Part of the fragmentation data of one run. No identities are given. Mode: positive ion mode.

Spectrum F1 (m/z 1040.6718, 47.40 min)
536.6163,29  698.6910,6  860.6328,15  878.7159,14
1022.7748,100

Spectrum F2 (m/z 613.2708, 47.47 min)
239.1879,45  327.2960,35  340.0010,21  594.7717,6
596.1989,100

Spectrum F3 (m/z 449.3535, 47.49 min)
85.0190,27  86.0292,14  99.0567,20  100.0159,10
141.0514,74  142.0657,59  143.0512,15  148.9226,30
149.9272,25  150.9111,14  167.0058,7  167.9502,5
169.0039,6  289.1887,41  290.1668,97  291.1232,100
307.1614,9  308.1905,43  309.1609,44  431.4190,16

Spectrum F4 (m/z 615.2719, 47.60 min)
239.2406,22  240.2450,6  241.1841,5  327.4077,19
328.3101,24  342.0179,10  596.5771,8  598.1601,100

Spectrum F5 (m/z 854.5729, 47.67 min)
183.9821,100  246.1157,4  287.0969,14  420.4619,5
592.6921,9  647.7617,5  655.6416,18  657.4714,5
660.3110,6  669.6075,6  708.6431,5  713.8930,7
753.7818,8  767.6150,75  778.0449,6  794.5125,14
795.5499,15  796.8780,5  811.6331,4  818.8223,26
820.7372,61  835.6929,4  836.7879,86  837.7281,21

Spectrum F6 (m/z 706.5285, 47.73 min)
183.9942,100  184.9537,27  186.0120,10

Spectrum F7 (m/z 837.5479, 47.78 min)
481.2717,5  499.2225,15  577.6175,8  651.6962,10
652.6668,100  777.7115,4  819.6631,15

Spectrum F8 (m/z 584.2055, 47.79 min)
237.0562,16  237.9893,7  239.1089,11  535.0961,100
566.6779,6

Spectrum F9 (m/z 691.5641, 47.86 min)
124.9997,4  184.0732,100  185.0768,28  186.0776,11

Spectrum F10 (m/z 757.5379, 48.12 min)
125.0000,7  184.0734,100  185.0768,37  186.0776,25

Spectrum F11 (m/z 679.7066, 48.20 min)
184.0732,100  185.0768,17  340.3572,46

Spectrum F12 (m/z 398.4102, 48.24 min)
95.1310,5  111.0916,8  147.1541,5  181.1104,7
193.2290,5  197.1563,5  199.1062,17  203.0940,4
255.1728,14  269.2599,6  272.2559,10  287.1327,5
299.0364,100  299.7137,11  300.3577,7  309.3753,6
325.2288,13  335.3819,4  336.3795,5  338.3195,11
340.2493,6  341.1289,5  356.3979,8  363.3879,8
381.3636,69  390.3419,5

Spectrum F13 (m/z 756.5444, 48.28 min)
183.9899,100  185.0107,24  185.9581,10  615.5781,5
680.5884,20  697.5495,22  698.5856,20  738.5778,5

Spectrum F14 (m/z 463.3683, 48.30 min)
83.0532,11  84.1043,7  85.0426,49  99.0413,39
100.0952,30  141.0968,56  142.0554,56  143.1519,21
149.0036,8  155.1180,44  156.0877,45  157.1362,11
165.1187,20  182.9725,13  193.0232,11  211.0830,31
277.2146,9  289.1118,36  290.1596,81  291.2284,79
295.1285,14  303.0491,28  304.2665,56  305.2620,58
307.3004,19  308.2235,36  309.2554,37  322.3553,24
323.3006,34  333.1663,17  351.2013,95  403.4579,9
405.3930,10  444.4922,6  445.5223,100  446.3441,26

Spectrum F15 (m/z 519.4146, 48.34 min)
262.2695,11  263.2096,9  264.3221,10  265.2393,11
459.3903,7  461.5296,14  463.2652,6  464.1031,6
475.4447,7  483.5588,4  487.6557,9  501.5762,100
502.5234,9  505.9651,4

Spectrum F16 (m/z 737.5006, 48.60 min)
184.0733,100  185.0775,23  186.0775,12  396.6631,4
596.4683,4  696.9908,5

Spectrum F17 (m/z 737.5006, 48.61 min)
184.0828,87  185.1211,44  186.0138,7  187.0789,5
194.9658,5  246.1307,6  295.2723,9  379.3725,7
411.4234,7  425.2951,5  429.3574,6  477.7347,10
483.5213,13  487.7089,7  499.3242,5  505.4246,5
525.4907,10  552.6125,49  591.6249,7  596.0302,17
596.6751,100  605.5815,14  622.9601,8  625.7380,7
635.7780,7  639.6187,24  649.7189,6  667.5272,16
676.6913,11  677.7306,36  678.6443,45  679.6298,27
693.6207,5  702.6414,13  719.4699,53  720.7189,25

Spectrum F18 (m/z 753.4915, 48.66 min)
146.9818,100  184.0733,52  185.0768,6  547.4714,20
548.4749,29  569.4543,31  570.4572,46  693.4464,5
694.4503,8

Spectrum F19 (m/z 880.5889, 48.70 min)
286.9283,100  537.5633,11  538.6813,7  579.5710,5
599.1498,5  625.3383,9  793.1349,5  820.6404,4
821.6501,24  836.7313,4  844.8292,5  862.6639,46
863.6869,4

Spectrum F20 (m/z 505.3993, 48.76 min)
114.0165,11  137.1660,19  139.0641,14  209.2207,11
225.2099,14  239.1765,15  245.1577,11  265.2619,23
281.1151,38  282.2238,37  283.1047,45  299.2217,17
301.2897,11  309.3510,22  337.2695,18  341.0254,12
343.1726,23  347.3640,17  375.4333,14  389.4260,16
393.0175,40  405.7022,20  416.1471,13  417.1494,36
445.3534,70  447.4153,41  449.3297,38  459.4561,17
460.3912,21  461.5415,27  470.5648,18  475.4539,29
486.8247,36  488.5188,100  496.9283,63  497.5687,15

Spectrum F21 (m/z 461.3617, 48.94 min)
83.0471,6  85.0461,34  99.0388,36  113.0629,8
141.0779,68  148.9894,11  155.0906,60  289.1355,100
303.1457,76  307.2241,35  321.2466,25

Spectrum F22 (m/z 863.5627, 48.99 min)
242.9548,4  265.2834,4  266.3005,4  286.0870,4
384.9544,4  499.2319,4  518.7135,17  519.5542,24
520.5195,32  521.6148,42  536.9736,8  537.6265,19
538.5140,35  539.5802,27  548.0054,5  564.5418,6
581.4503,35  599.4672,7  603.6087,74  604.7119,4
650.5816,5  651.7701,15  652.5463,100  664.5756,10
665.4773,10  678.6545,11  680.4733,8  701.7409,6
735.9735,7  803.6879,4  818.9153,7  843.7789,6
845.6924,59  846.9097,9

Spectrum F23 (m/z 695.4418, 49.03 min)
184.0733,100  185.0769,36  186.0776,28  535.2964,8
591.3580,7

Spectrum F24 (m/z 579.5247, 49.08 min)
121.0418,8  123.1030,10  124.0892,5  135.0487,17
136.0512,7  137.1244,13  138.0570,6  149.0822,13
150.0981,6  151.1444,10  163.1745,8  164.1703,5
165.2057,10  166.1455,5  220.2228,7  222.2445,5
237.2344,31  238.2353,23  239.2326,55  240.2247,41
241.2785,8  247.2378,20  249.2611,5  265.2455,100
266.2613,99  267.2680,22  268.3279,10  304.3332,5
321.3529,30  322.3349,42  504.5947,35  505.6054,8
522.6780,7  561.6583,5

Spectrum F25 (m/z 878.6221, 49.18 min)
184.0902,10  272.1414,6  518.6199,4  536.6873,34
577.9167,4  603.7168,5  618.8031,8  793.6500,9
819.7618,13  820.7700,6  860.6407,100  861.8029,5

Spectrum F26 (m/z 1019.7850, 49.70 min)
362.2072,16  369.3391,5  404.9501,7  498.2419,7
499.3286,6  500.4565,13  545.7731,5  578.7211,9
597.7059,4  614.6016,4  631.7255,8  647.6426,16
648.4885,6  759.5476,100  773.8862,6  775.5428,8
779.5302,8  791.9857,8  833.8614,4  836.9130,10
959.1599,5  961.8804,13  963.8848,8  983.7125,13
985.9155,8  1001.5131,25  1002.4111,14

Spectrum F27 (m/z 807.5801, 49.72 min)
183.9959,100  185.0339,15  623.6619,15  650.6183,5
667.6212,6  748.5387,4  790.7178,7

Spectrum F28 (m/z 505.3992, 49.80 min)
234.9939,4  345.4043,4  445.4840,5  447.5035,8
469.5391,5  470.5030,7  487.4512,100  496.9750,9

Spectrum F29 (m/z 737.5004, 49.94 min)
184.0733,100  185.0768,14  299.1425,6  327.1741,12
345.1856,5  639.4398,58

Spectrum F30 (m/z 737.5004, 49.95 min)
184.0327,19  639.5609,100  679.5764,19  719.7426,7

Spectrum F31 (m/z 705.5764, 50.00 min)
184.0036,100  184.9980,24  185.9859,9  687.6472,10

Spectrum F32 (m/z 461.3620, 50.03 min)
85.0599,27  99.0327,32  113.0622,8  141.0419,54
148.9346,16  155.0478,58  289.1062,100  303.0903,87
307.1338,27  321.2011,18  443.4369,10

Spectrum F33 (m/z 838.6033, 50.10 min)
627.6631,11  651.6834,9  652.7097,14  653.6824,100

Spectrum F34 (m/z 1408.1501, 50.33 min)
703.7651,88  704.6544,100  705.6164,19  718.7003,4
886.7650,50  887.6958,74  888.6388,18

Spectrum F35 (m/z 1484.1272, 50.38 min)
703.6848,63  704.7028,31  780.6958,86  781.6678,64
794.7058,10  795.7396,7  963.7228,100  964.7399,82

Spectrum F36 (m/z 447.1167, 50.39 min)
147.0653,5  149.0233,20  149.0448,25  151.0409,6
167.0550,4  326.9855,5  341.0166,16  342.0178,17
343.0156,100  359.0292,12  360.0287,10  361.0264,78
431.0874,14

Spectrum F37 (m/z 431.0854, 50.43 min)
341.0278,14  342.0663,11  343.0432,100  344.1369,5
361.0395,19

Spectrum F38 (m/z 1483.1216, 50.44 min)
703.6604,49  780.6244,88  794.6412,8  963.6669,100

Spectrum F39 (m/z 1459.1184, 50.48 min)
703.6268,52  756.5948,88  770.6289,9  939.6295,100

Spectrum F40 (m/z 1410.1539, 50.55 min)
703.6512,41  704.6547,89  705.6288,100  706.6316,50
707.6263,5  718.6466,5  886.6788,17  887.7196,54
888.7235,78  889.6881,54  890.7437,5

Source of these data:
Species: Homo sapiens
Acquired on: LTQ Orbitrap Velos
Preparation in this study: MPLEx chloroform/methanol extraction; lipid (organic) phase dried and analysed by LC-MS/MS in positive mode on an LTQ Orbitrap Velos.
Material: Calu-3 2B4 cells
Time: 0 hours
Treatment: MERS-CoV delta16 mutant infection
Method: lipidomics, positive mode
Project: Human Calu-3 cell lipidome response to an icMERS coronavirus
